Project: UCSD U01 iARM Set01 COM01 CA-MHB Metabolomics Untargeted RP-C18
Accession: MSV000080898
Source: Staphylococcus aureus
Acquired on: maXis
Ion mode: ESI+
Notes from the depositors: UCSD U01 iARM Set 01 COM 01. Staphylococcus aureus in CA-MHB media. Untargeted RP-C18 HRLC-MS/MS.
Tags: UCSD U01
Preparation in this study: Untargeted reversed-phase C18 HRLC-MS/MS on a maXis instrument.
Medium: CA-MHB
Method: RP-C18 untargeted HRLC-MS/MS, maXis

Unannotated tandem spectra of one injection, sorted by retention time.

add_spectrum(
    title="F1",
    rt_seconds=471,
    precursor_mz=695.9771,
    mass_to_charge=np.array([87.0503, 117.0980, 200.1256, 675.4526, 233.1792, 675.9376, 693.4662, 203.1295]),
    h=np.array([999, 440, 440, 420, 324, 324, 309, 287])
)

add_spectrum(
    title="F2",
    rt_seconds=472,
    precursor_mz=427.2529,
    mass_to_charge=np.array([213.0094, 427.2538, 197.0149, 229.0046, 198.9942, 195.0003, 214.9894, 180.9837, 179.0046, 281.0713]),
    h=np.array([999, 992, 942, 851, 570, 535, 517, 505, 476, 437])
)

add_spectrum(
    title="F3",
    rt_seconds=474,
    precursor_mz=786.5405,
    mass_to_charge=np.array([786.5447, 117.0953, 175.1367, 233.1803]),
    h=np.array([999, 102, 92, 41])
)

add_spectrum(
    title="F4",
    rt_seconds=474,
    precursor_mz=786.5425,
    mass_to_charge=np.array([786.5422, 117.0950, 175.1347, 186.1294, 233.1754, 291.2210, 313.1940, 215.1440, 157.1102, 784.1726]),
    h=np.array([999, 67, 45, 43, 26, 25, 21, 16, 13, 13])
)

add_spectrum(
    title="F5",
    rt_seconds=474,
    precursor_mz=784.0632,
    mass_to_charge=np.array([175.1366, 117.0955, 233.1779, 186.1291, 487.3226, 157.1080, 244.1639, 216.1524, 291.2178]),
    h=np.array([999, 979, 564, 311, 284, 249, 209, 200, 191])
)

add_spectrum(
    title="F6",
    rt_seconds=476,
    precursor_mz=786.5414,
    mass_to_charge=np.array([786.5426, 117.0952, 175.1366, 186.1283, 233.1790, 313.2037, 81.0383, 157.1068, 215.1513, 291.2211]),
    h=np.array([999, 58, 46, 27, 22, 15, 15, 9, 8, 8])
)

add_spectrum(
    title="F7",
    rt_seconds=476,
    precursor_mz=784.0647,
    mass_to_charge=np.array([175.1369, 117.0961, 186.1262, 233.1821, 215.1497, 389.2465, 244.1677, 429.2907, 99.0868, 157.1243]),
    h=np.array([999, 787, 423, 360, 159, 159, 148, 143, 136, 130])
)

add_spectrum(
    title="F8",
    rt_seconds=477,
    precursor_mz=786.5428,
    mass_to_charge=np.array([786.5428, 117.0956, 175.1365, 186.1283, 233.1786, 157.1078, 313.2034, 389.2625, 291.2188, 255.1632]),
    h=np.array([999, 43, 43, 35, 22, 20, 12, 11, 10, 10])
)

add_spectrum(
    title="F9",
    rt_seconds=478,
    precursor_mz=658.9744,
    mass_to_charge=np.array([157.1263, 177.1268, 136.0663, 215.1673, 99.0871]),
    h=np.array([999, 437, 428, 242, 236])
)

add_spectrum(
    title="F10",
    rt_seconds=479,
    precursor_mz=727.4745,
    mass_to_charge=np.array([727.4745, 87.0489, 704.4750, 704.9712, 261.1698, 475.2919, 203.1314]),
    h=np.array([999, 152, 39, 38, 28, 28, 27])
)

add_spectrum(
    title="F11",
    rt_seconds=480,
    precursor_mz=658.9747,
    mass_to_charge=np.array([157.1277, 136.0675, 158.1293]),
    h=np.array([999, 987, 497])
)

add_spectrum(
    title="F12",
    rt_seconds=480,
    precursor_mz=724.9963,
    mass_to_charge=np.array([704.4774, 87.0466, 203.1312]),
    h=np.array([999, 694, 602])
)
